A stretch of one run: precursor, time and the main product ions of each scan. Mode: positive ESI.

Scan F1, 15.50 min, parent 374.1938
      Mass  INTENSITY
=====================
   93.0705         22
  101.0230         22
  105.0704         30
  107.0814         39
  119.0799         22
  130.0670         19
  144.0761         22
  169.0614         18
  259.0495         18
  279.0663         28
  296.9603         18
  302.0956         21
  321.2307         35
  330.0833         21
  337.2220         38
  339.2350         19
  354.1359         31
  355.2659         80
  372.1512         38
  372.2532         25
  372.3777         20
  374.1912        100

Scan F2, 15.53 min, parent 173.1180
      Mass  INTENSITY
=====================
   96.0825         50
   99.0087         32
  112.0175        100
  114.0257         18
  138.0372         45
  144.0453         31

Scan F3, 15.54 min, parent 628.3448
      Mass  INTENSITY
=====================
   91.0532          6
  109.0979          5
  120.0429          7
  133.0937          4
  150.0678         11
  286.1474          9
  296.1147          5
  296.2287          5
  305.1835          6
  307.2005          5
  314.1170         16
  316.1466          6
  342.1239         13
  353.2285         14
  404.1067          4
  559.4142          5
  588.3644          5
  615.4141          4
  625.3681          6
  626.3353          5
  626.4363          5
  628.3419        100

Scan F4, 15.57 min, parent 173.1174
      Mass  INTENSITY
=====================
   91.0478         65
   99.0024         44
  109.0953        100
  112.0340         20
  113.0290         56
  113.0928         13
  114.0803         52

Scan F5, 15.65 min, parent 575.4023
      Mass  INTENSITY
=====================
   99.0506          8
  107.0916          6
  108.0900          6
  109.0985          8
  130.0410          5
  293.1811          5
  322.2729         66
  323.2781         12
  337.2448         14
  347.1771          6
  355.2729          6
  383.3165         19
  384.3208          5
  479.2824          9
  539.3549          6
  541.2774          7
  541.3857          5
  557.3859         31
  558.3839         12
  572.3010          6
  573.3184          8
  575.3987        100

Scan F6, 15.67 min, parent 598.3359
      Mass  INTENSITY
=====================
  105.0654          2
  109.1028          3
  120.0542         28
  121.0660          3
  263.1787          3
  287.1411          2
  293.1857          4
  304.1746          2
  305.1590          2
  322.2749          3
  353.2231          2
  355.2612          3
  383.3287          2
  384.3191          2
  461.2950          2
  463.2545          3
  479.2855         14
  480.2917          4
  481.2912          2
  491.2670          2
  595.3475          2
  598.3368        100

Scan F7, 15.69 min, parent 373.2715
      Mass  INTENSITY
=====================
   91.0489         14
   93.0672         14
  105.0689         56
  107.0823         36
  131.0854         11
  133.1008         13
  143.0862         18
  145.0981         10
  255.2059         22
  277.2094         11
  283.2014         17
  285.2591         17
  294.2252         10
  301.2213         24
  337.2416         20
  339.2619         21
  353.2461         58
  355.2512        100
  356.2778         38
  371.1696         23
  371.2504         43
  373.2663         19

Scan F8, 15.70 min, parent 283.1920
      Mass  INTENSITY
=====================
   99.0880         30
  105.0661        100
  108.0326         30
  108.0792         35
  109.1162         27
  112.0184         39
  115.0452         37
  117.0632         40
  119.0980         30
  122.0757         43
  124.1065         35
  128.0574         38
  130.0687         35
  131.0407         28
  147.1152         39
  153.0743         28
  168.0946         40
  259.1495         32
  264.1036         54
  267.1719         37
  268.2707         98
  281.1667         37

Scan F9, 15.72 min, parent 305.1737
      Mass  INTENSITY
=====================
   91.0330         36
   95.0839         32
  105.0670         64
  107.0892        100
  108.0613         41
  109.0986         28
  116.0529         53
  117.0675         34
  130.0624         41
  135.0694         23
  199.0203         28
  251.1985         62
  260.0815         51
  260.2467         30
  264.1319         32
  272.1131         46
  275.0987         27
  285.1743         34
  286.1758         47
  287.1925         25
  288.1578         44
  289.1689         37

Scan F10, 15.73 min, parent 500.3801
      Mass  INTENSITY
=====================
  105.0615         21
  117.0911        100
  135.1061         26
  138.0446         23
  294.2536         24
  308.1237         21
  309.2455         25
  317.1405         27
  322.2671        100
  335.0620         23
  340.0784         21
  362.1781         32
  369.2031         26
  376.2925         22
  401.2455         21
  414.1829         25
  464.2686         31
  465.2725         50
  468.1902         32
  482.3656         27
  483.3667         44
  498.3074         52

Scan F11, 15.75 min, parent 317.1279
      Mass  INTENSITY
=====================
   73.9361          3
   91.0497          8
   98.0553          5
   99.0335          5
  105.0353          6
  107.0348          3
  110.0592          5
  120.0479          4
  129.0545         13
  133.0478         11
  136.1043          4
  148.0264          4
  214.2285          4
  259.1026          4
  265.1750          7
  272.1121          7
  276.0984          7
  283.2408          5
  284.0885         11
  290.2967          5
  315.1412          5
  317.1270        100

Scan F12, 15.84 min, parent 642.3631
      Mass  INTENSITY
=====================
   97.0735          1
  109.0990          2
  134.0717          1
  146.0712          6
  164.0796          1
  277.2072          1
  281.1776          1
  307.1856          1
  322.2778          1
  353.2305          1
  357.1934          1
  358.2021          1
  371.2488          1
  372.2403          1
  383.3448          1
  479.2845          2
  480.2982          1
  533.2878          1
  624.3500          1
  625.3472          1
  640.2841          1
  642.3629        100

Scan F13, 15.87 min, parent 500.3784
      Mass  INTENSITY
=====================
   97.0621          9
  105.0687         13
  117.0892        100
  118.0885         26
  123.0647          9
  136.0750         19
  144.0851         15
  292.2110         10
  322.2698         65
  323.2701         12
  332.3700         11
  353.2162         10
  378.1973          9
  422.0903         10
  422.2860         23
  455.3228         12
  464.2909          9
  481.3494         19
  483.3562         59
  484.3696         21
  484.5031         15
  498.3008         29

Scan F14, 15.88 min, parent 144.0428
      Mass  INTENSITY
=====================
   99.0572         55
  112.0474         32
  113.0263        100
  126.0601         42

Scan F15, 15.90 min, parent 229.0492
      Mass  INTENSITY
=====================
   86.0030          8
   89.0341         13
   90.0360          3
   95.0812          6
  102.0450          2
  105.0410          3
  109.0970          4
  111.9766          3
  115.0523          2
  116.0470        100
  117.0554          4
  121.0307          2
  121.1397          2
  140.1039          2
  144.0441         26
  145.0485          5
  157.1156          2

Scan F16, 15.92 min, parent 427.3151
      Mass  INTENSITY
=====================
  108.0773         12
  110.0607          2
  276.2294          4
  294.2415        100
  295.2452         15
  296.2475          2
  427.3104          4

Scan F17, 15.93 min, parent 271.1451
      Mass  INTENSITY
=====================
   91.0526         30
   93.0579          6
   94.0564         19
   97.0621          8
  105.0639          9
  107.0836          5
  108.0741          9
  109.0746         10
  110.1133          5
  117.0963          5
  118.0484          4
  120.0627         13
  122.0850          7
  123.0876          6
  125.0929          4
  133.0673          4
  134.0568          5
  135.0910        100
  136.0935          7
  169.1729          5
  242.2601          5
  253.1558          4

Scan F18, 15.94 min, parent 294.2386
      Mass  INTENSITY
=====================
   91.0501         99
  106.0677         20
  107.0771         51
  108.0906         22
  109.1089         19
  121.0681         39
  126.0462         32
  130.0791         24
  133.0893         35
  134.0634         23
  136.1015         33
  146.0595         82
  151.1465         20
  175.0786         27
  192.1071         25
  263.0502         27
  269.1234         28
  275.2046         56
  276.1561         49
  277.1971         32
  277.2517         38
  294.2365        100

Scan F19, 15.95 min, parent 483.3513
      Mass  INTENSITY
=====================
  107.0807         27
  114.0378         26
  117.0883         27
  118.8709         27
  277.2253         26
  294.1326         35
  305.1143         42
  310.2469         35
  322.2655         54
  353.2397         48
  354.2447         27
  356.0905         36
  371.2581         37
  421.2977         68
  433.2532         35
  436.1693         29
  449.2767         51
  450.2633         43
  463.2758         48
  465.3013         34
  467.2983         71
  481.2583        100

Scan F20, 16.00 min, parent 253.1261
      Mass  INTENSITY
=====================
   86.0900          3
   94.0232         21
   96.0733          6
  102.0396          3
  103.0513         17
  104.0521          6
  105.0292          3
  108.0854          4
  111.0842          4
  112.0406        100
  113.0458         10
  114.0492          4
  121.0994          3
  122.0296          8
  123.0923         15
  130.0679         28
  132.1009          4
  139.0468          5
  140.0312         11
  151.0452          7
  207.1044         10
  251.1857          6

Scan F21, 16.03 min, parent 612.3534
      Mass  INTENSITY
=====================
   95.0782          1
  134.0688         16
  149.0956          1
  279.1746          2
  283.2119          1
  288.2433          1
  294.2269          2
  295.2049          3
  307.1726          4
  309.2021          3
  339.0479          2
  348.1914          2
  353.2207          2
  479.2947          3
  480.3065          3
  512.7485          2
  559.2924          2
  578.4067          2
  609.3854          2
  610.1971          2
  610.3770          5
  612.3526        100

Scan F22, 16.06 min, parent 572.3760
      Mass  INTENSITY
=====================
  107.0809          2
  109.1009          3
  119.0848          2
  120.0787          2
  135.1100          3
  339.2716          4
  347.1583          4
  355.2654          3
  357.2757        100
  358.2785         26
  359.2762          4
  373.2657          2
  375.2931          8
  376.3050          3
  479.2876          4
  501.3178          3

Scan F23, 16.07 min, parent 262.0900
      Mass  INTENSITY
=====================
   97.0077          7
   98.0053          2
   99.0227         23
  108.0386          2
  112.0232          2
  113.0263         10
  126.0354        100
  127.0368         12
  128.0345          5
  262.0893         53

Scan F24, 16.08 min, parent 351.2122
      Mass  INTENSITY
=====================
  105.0645          3
  108.0446          1
  109.1164          1
  124.0686          1
  131.0809          1
  140.0388          1
  278.2365          4
  280.2270          5
  289.2273          1
  291.1950          2
  296.2267          2
  297.2230          1
  306.2195          2
  307.2132          2
  310.2348          1
  314.2281          1
  332.1150          1
  332.2208          3
  333.1398          1
  335.2121          3
  349.2105          2
  351.2117        100

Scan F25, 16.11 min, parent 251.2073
      Mass  INTENSITY
=====================
   93.0692         32
   95.0767         39
   97.0504          6
  105.0647         42
  107.0837         35
  108.0464         50
  109.0720         91
  111.0785        100
  112.0371         90
  113.0123         32
  121.1008         41
  130.0591         46
  147.0438         25
  235.1624         50
  251.2034         20

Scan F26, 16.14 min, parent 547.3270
      Mass  INTENSITY
=====================
  117.0633          2
  119.0891          2
  126.0368          7
  262.0847         10
  281.1858          2
  336.2095          2
  381.3076          2
  383.3270          4
  410.3301          2
  444.2614          2
  461.2653          4
  462.2560          3
  479.2907         25
  480.2929          7
  481.2907          2
  491.2367          2
  509.2751          2
  512.2828          2
  531.2456          2
  545.2479          3
  545.3586          4
  547.3269        100

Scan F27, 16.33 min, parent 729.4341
      Mass  INTENSITY
=====================
  109.0987          1
  110.0696          6
  123.0684          1
  139.0840          1
  140.0707          1
  251.1477          4
  253.1827          1
  263.1810          1
  279.1703          1
  281.1885          1
  287.1812          1
  295.2098          1
  305.1799          1
  323.2057          1
  353.2302          2
  373.2594          1
  426.2583          1
  443.2618          1
  444.2534          1
  479.2886          1
  727.3994          1
  729.4304        100

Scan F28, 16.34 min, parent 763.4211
      Mass  INTENSITY
=====================
  110.0690          3
  285.1328         21
  286.1388          3
  335.2209          3
  353.2283        100
  354.2304         21
  355.2509          4
  763.4142         42

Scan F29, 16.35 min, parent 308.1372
      Mass  INTENSITY
=====================
   99.0377         33
  103.0551         31
  105.0807         20
  107.0503         31
  109.0928         28
  112.0437         24
  121.0297         24
  164.1171         24
  265.1226         29
  266.0406         34
  273.1543         31
  278.0802         21
  282.2479         20
  288.1817         25
  289.1682         39
  290.1793         22
  291.0488         35
  291.2198         56
  292.1643         20
  292.2387         23
  292.9968         29
  306.2378        100

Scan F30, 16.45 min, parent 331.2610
      Mass  INTENSITY
=====================
   91.0463         23
   97.0569         33
  103.0504         15
  108.0155         20
  108.0833         25
  123.0838         24
  132.0866         24
  265.2200         24
  276.2214         19
  277.2181        100
  278.2223         33
  279.3296         21
  285.1277         20
  286.1181         17
  286.2545         21
  294.2028         21
  295.2143         26
  301.0969         24
  304.2309         24
  313.2723         22
  323.1316         16
  329.2226         41

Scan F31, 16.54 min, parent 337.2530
      Mass  INTENSITY
=====================
  105.0574         61
  122.1196         72
  239.9760         19
  258.0033         41
  260.0301         47
  274.8206         16
  280.1026         56
  285.1669         34
  303.2672         34
  304.2163        100
  309.2157         78
  317.1747         63
  319.0214         33
  319.2361         94
  319.9967         27
  320.2397         59
  323.1234         12
  335.2592         50

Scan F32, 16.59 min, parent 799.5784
      Mass  INTENSITY
=====================
   95.0821         16
  105.0717         26
  121.0965         19
  277.2155         17
  324.1272         18
  327.2209         15
  330.2034         18
  337.2419         15
  355.2663        100
  356.2701         43
  357.2157         15
  372.2650         17
  373.2602         78
  374.2672         57
  391.2827         17
  392.1912         32
  393.1821         23
  394.1689         23
  394.2918         19
  394.3979         21
  395.2544         16
  528.2825         16

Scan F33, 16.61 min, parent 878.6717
      Mass  INTENSITY
=====================
  109.0969         30
  294.2373         46
  355.2580         38
  356.2660         61
  363.2992         33
  364.2936         21
  365.3128         24
  374.2768         21
  381.3121         74
  382.3227         77
  383.3196         33
  399.3215         28
  400.3232         42
  418.3393         41
  427.3280         24
  453.3464         30
  454.3596         36
  470.3844         48
  471.3813         37
  862.6385         76
  863.6367        100
  864.6424         33

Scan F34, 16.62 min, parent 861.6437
      Mass  INTENSITY
=====================
  109.0986         34
  271.2122         12
  312.2339          9
  355.2614         11
  356.2635         33
  363.3047         39
  364.3141         46
  373.2636         30
  374.2697         10
  381.3130         65
  382.3189        100
  399.3277         61
  400.3268         96
  401.3282         13
  417.3371         39
  418.3387         81
  419.3265         16
  454.3491         22
  455.3422         16
  808.6113          9
  826.6063         11
  827.6420         21

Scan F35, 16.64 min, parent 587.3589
      Mass  INTENSITY
=====================
   93.0687          2
   97.0685          2
   98.0772          2
  109.0743         47
  122.0572          2
  123.0369          3
  131.0400          2
  142.0326          2
  164.0692          2
  263.1988          2
  271.1474          2
  283.1292          2
  334.1940          2
  374.2641          2
  426.2362          2
  458.2921          2
  479.2847         15
  480.2920          5
  481.2959          2
  585.3040          4
  585.4296          2
  587.3533        100

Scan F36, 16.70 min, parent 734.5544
      Mass  INTENSITY
=====================
  255.2077          9
  256.2103          3
  273.2165          7
  275.2061          4
  293.2171          6
  309.2114          3
  311.2273          4
  319.2492          4
  326.2675         15
  337.2447          5
  355.2605        100
  356.2646         23
  373.2726         38
  374.2695          8
  391.2841          8
  426.3199         97
  427.3219         31
  699.5060          5
  700.5229          4
  717.5293         29
  718.5350         14
  731.4139          4

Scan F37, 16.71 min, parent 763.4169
      Mass  INTENSITY
=====================
  109.0962          2
  110.0704          5
  120.0769          1
  257.1436          1
  263.1717          1
  268.1075          1
  279.1708          1
  281.1936          3
  285.1330         39
  286.1332          7
  295.2109          1
  301.2109          2
  351.2086          1
  352.2285          1
  353.2289         10
  354.2334          2
  355.2560          3
  359.2185          1
  426.3230          1
  479.2889          2
  761.4021          1
  763.4124        100

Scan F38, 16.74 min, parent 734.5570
      Mass  INTENSITY
=====================
  255.2112         10
  263.1933          5
  273.2242          5
  291.2245          5
  293.2058          6
  307.1805          8
  311.2167          9
  325.2005          8
  326.2722         16
  353.2348          5
  355.2594         78
  356.2649         26
  373.2741         34
  374.2794          7
  391.2857          7
  426.3200        100
  427.3220         24
  428.3170          5
  699.5172          5
  717.5226         26
  718.5276         15
  719.5416          6

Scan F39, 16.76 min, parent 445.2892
      Mass  INTENSITY
=====================
   94.0544          3
   95.0809          6
   96.0423          4
  105.0718          2
  107.0803          5
  108.0802          9
  110.0891          4
  122.0622          7
  123.0678          5
  124.0711          3
  124.1164          3
  152.0538          3
  276.2325          2
  294.2440         70
  295.2477         10
  337.2657          2
  391.2609          2
  401.2430          3
  426.2877          2
  443.1700          5
  443.3484          4
  445.2891        100

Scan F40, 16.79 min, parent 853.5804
      Mass  INTENSITY
=====================
  177.0452         20
  278.1790         21
  295.2399         51
  350.1437         18
  351.2104         23
  378.2825         21
  405.2640         28
  406.2141         18
  407.1480         19
  407.2825         28
  414.2955         77
  432.3197         31
  445.2821         60
  446.2764         70
  447.2910         53
  448.2503         36
  450.3164        100
  459.2795         28
  470.3096         17
  472.3150         19
  513.2708         17
  555.7652         17

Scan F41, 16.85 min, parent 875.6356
      Mass  INTENSITY
=====================
  294.2339         14
  322.2648         12
  355.2590         25
  356.2630         23
  381.3281         11
  411.2362         11
  414.2961         71
  415.2997        100
  416.3032         39
  417.3273         13
  429.2960         19
  432.3192         23
  433.3167         41
  450.3221         93
  451.3259         80
  452.3285         61
  453.3259         18
  468.3534         27
  469.3378         17
  472.3036         64
  577.4625         12
  861.6596         12

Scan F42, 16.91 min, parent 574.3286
      Mass  INTENSITY
=====================
   96.0402          8
  105.0663          1
  109.1025          4
  119.0817          2
  122.0572          1
  129.0707          1
  263.1806          1
  279.1698          1
  281.1859          3
  305.1829          2
  443.2649          4
  444.2592          1
  461.2787          7
  462.2884          2
  479.2885         54
  480.2907         16
  523.3873          2
  541.3973         17
  559.4090         29
  560.4113          3
  574.3254        100

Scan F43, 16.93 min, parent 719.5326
      Mass  INTENSITY
=====================
  100.0373          2
  128.1065         18
  129.1118          2
  309.1994          7
  334.2047          2
  353.2330          3
  355.2374          2
  371.2852          2
  390.2262          3
  392.2632          2
  412.2820          2
  420.2233          2
  493.3999         42
  494.4044         14
  495.4086          3
  575.3902          2
  699.3521          2
  701.5649          2
  702.3508          3
  716.4217          2
  717.3975          3
  719.5276        100

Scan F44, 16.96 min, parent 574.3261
      Mass  INTENSITY
=====================
   96.0411         12
  105.0698          2
  109.1004          6
  121.0962          2
  122.0630          2
  129.0670          2
  139.0862          2
  140.0718          2
  141.0725          1
  263.1781          2
  279.1734          1
  281.1872          4
  426.2379          1
  443.2679          3
  461.2791          8
  462.2815          2
  479.2896         51
  480.2933         16
  481.2980          3
  541.3950          2
  559.4060          4
  574.3251        100

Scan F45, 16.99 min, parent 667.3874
      Mass  INTENSITY
=====================
  121.0671          4
  268.1158          3
  275.1668          3
  292.2140          3
  294.2363          3
  323.1993          3
  333.2074          7
  355.2665          9
  361.2213          4
  376.2002          4
  398.3626          3
  414.2434          4
  426.1244          4
  438.3402          4
  479.3051          4
  497.2620          4
  507.9477          4
  531.2773          4
  611.3548          4
  651.3707          4
  665.3453          5
  667.3884        100

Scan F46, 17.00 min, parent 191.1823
      Mass  INTENSITY
=====================
   91.0505         53
   97.0096         20
  105.0847         34
  118.0594         24
  119.0464        100
  120.0492         25
  121.0972         14

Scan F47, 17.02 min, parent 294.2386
      Mass  INTENSITY
=====================
   91.0473         41
   92.0567         32
   93.0546         27
   94.0636         33
   95.0785        100
  103.0415         31
  105.0674         68
  107.0837         49
  108.0425         32
  108.1023         28
  109.0700         61
  115.0598         41
  121.0278         31
  121.1067         81
  124.0804         35
  154.0769         35
  275.2067         35
  277.0959         39
  277.2031         50
  278.2068         27
  282.0490         55
  294.2404         95

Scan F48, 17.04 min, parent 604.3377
      Mass  INTENSITY
=====================
  101.0515          6
  106.0637          6
  109.0716          9
  110.0688          6
  133.0914          7
  263.1702          6
  294.2347          7
  302.2664          6
  303.1745          6
  322.2723          6
  419.8852          5
  444.1986          5
  463.2804          5
  479.2699          7
  480.2862         10
  491.2968         23
  492.2870         10
  583.4324          5
  585.3234          7
  601.3207         10
  602.3899         22
  604.3354        100

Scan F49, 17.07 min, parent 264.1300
      Mass  INTENSITY
=====================
   95.0732          4
  106.0375         21
  107.0386         17
  108.0448         11
  112.0222          4
  119.0430          5
  121.0502        100
  122.0531         11
  123.0642         27
  124.0914          4
  126.0315         12
  133.0529          9
  139.0210          4
  141.9665          4
  148.0641         18
  149.0566          4
  154.0587          4
  162.0761          4
  164.0216         10
  196.0684         16
  208.0622         19
  262.0893          4

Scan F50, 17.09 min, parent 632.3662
      Mass  INTENSITY
=====================
   97.0691          5
  101.0205          3
  121.0967          3
  130.0410          4
  259.0938          3
  287.1857          3
  288.1879          3
  294.2032          4
  295.2274          3
  305.1818          3
  323.2081          4
  337.2285          3
  379.2209          5
  414.2380          5
  479.2931         15
  480.2911          8
  578.3513          3
  612.3555          4
  615.3217          5
  629.3899          4
  630.3358         12
  632.3674        100

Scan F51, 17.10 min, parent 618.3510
      Mass  INTENSITY
=====================
   91.0492          2
   94.0582          2
  107.0821          3
  122.0640          6
  140.0678          8
  264.1558          4
  281.1900          3
  295.1756          3
  335.2011          6
  347.1938          2
  356.2794          2
  434.2581          3
  461.2949          5
  478.2412          2
  479.2863         23
  480.2836          7
  599.3039          2
  600.3233          3
  601.2799          2
  601.4138          3
  616.3659          9
  618.3510        100

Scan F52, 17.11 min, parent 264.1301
      Mass  INTENSITY
=====================
   94.0391          5
  106.0381         22
  107.0435          5
  119.0340          4
  121.0491        100
  122.0547         23
  123.0648         26
  124.0680          3
  133.0460          9
  135.0620          2
  139.0206          6
  140.0165          3
  148.0639         39
  149.0650          4
  160.0621          2
  164.0157         20
  165.0224          4
  179.0354          3
  196.0681         15
  197.0724          2
  208.0689          7

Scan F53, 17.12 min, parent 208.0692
      Mass  INTENSITY
=====================
   93.0478         37
  104.0283         31
  105.0566        100
  106.0366         18
  107.0416         25
  108.0482         31
  115.0563         32
  131.0562         22
  133.0520         25
  139.0439         34
  164.0718         16

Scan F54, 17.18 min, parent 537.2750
      Mass  INTENSITY
=====================
  105.0529          3
  268.0880          2
  279.1859          7
  283.1928          2
  294.2290          3
  311.1493         64
  312.1520         16
  313.1543          2
  397.3101          2
  446.2143        100
  447.2169         21
  448.2293          5
  535.3649          4

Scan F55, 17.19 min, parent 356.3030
      Mass  INTENSITY
=====================
   91.0530        100
   92.0535         37
   95.0921         38
  105.0615         58
  107.0871         76
  109.0962         42
  119.0860         58
  121.0952         38
  137.0957         41
  147.1142         34
  155.0596         37
  164.1230         38
  255.2192         33
  277.1284         44
  278.2182         33
  281.2226         40
  283.1689         41
  285.0832         33
  337.2417         82
  338.1873         47
  354.1232         37
  354.2907         36

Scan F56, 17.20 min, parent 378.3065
      Mass  INTENSITY
=====================
   98.0941        100
  109.0944         18
  117.0676         27
  119.0841         29
  124.0667         22
  125.0981         17
  155.0770         20
  240.8548         18
  251.0617         20
  263.1279         22
  294.2358         38
  295.2208         25
  310.1531         18
  321.1213         24
  335.2242         22
  341.2752         30
  343.2324         42
  344.1082         19
  347.1251         32
  350.1486         19
  362.1714         26
  376.2823         61

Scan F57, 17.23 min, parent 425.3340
      Mass  INTENSITY
=====================
   91.0469          8
   95.0759          5
  108.0781          8
  119.0838          4
  122.0564          4
  123.0641          5
  294.2560         10
  319.2471          3
  320.2641          4
  321.2020          3
  322.2722        100
  323.2752         22
  324.2814          4
  340.2820          4
  353.2481          5
  355.2626         90
  356.2607         22
  373.2701         35
  407.3214         79
  408.3305         24
  423.1697          4
  423.3067          6

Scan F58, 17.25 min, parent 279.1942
      Mass  INTENSITY
=====================
  104.0559         14
  105.0703         10
  108.0645         15
  109.0593         16
  109.1103         10
  110.0634         13
  110.8663          5
  111.1247         20
  115.0532         20
  118.0598         16
  122.0349         13
  123.0842         19
  163.0647          9
  259.7387          4
  260.1594         15
  261.1456         21
  262.9864          6
  277.0960         36
  277.2544         13
  279.1946        100

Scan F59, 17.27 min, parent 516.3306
      Mass  INTENSITY
=====================
  107.0855          2
  108.0431         12
  126.0527          4
  128.1074          2
  483.3915         81
  484.3890          4
  498.3203          5
  501.4020        100
  502.4049          5
  516.3308         19

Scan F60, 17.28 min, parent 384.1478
      Mass  INTENSITY
=====================
   91.0505         13
  109.1031          2
  119.0557          1
  121.1292          1
  124.0707          3
  126.0383          1
  134.0437          3
  248.1165          1
  249.0951          2
  268.1789          1
  274.7436          1
  294.2389          1
  318.2737          4
  319.2648          3
  320.2732          1
  336.2455          2
  351.2079          1
  364.2602          1
  368.2130          2
  369.2285          1
  382.2960         17
  384.1487        100

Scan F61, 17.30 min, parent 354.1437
      Mass  INTENSITY
=====================
   94.0604         23
  100.0777         18
  103.0443         26
  109.0668         18
  119.1282         18
  121.0614         19
  124.0657         18
  129.0659         18
  154.0538         22
  269.1101         24
  271.1646         16
  273.1889         27
  292.1359         18
  293.1383         17
  301.2014         28
  308.1402        100
  318.2433         46
  319.2284         26
  321.1243         17
  334.2315         16
  335.2261         41
  336.2358         19

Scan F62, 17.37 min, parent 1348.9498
      Mass  INTENSITY
=====================
  414.2992         88
  415.3008         27
  416.3040          4
  432.3098         62
  433.3119         19
  434.3122          3
  450.3202         79
  451.3217         25
  452.3266          4
  897.6138          2
  899.6321        100
  900.6351         60
  901.6396         19
  902.6473          5

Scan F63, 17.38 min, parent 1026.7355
      Mass  INTENSITY
=====================
  523.3864         13
  524.3914          5
  541.3987         37
  542.4004         17
  543.3999          4
  559.4123         18
  560.4150          8
  577.4194        100
  578.4205         44
  579.4120          7

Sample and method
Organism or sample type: Bacillus subtilis
MS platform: micrOTOF-Q II
Sample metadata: method: C18 reverse phase, ESI positive, micrOTOF-Q II; material: bacterial culture extract; insecticidal activity class: C; medium: A1 liquid medium; extract: ethyl acetate
Project: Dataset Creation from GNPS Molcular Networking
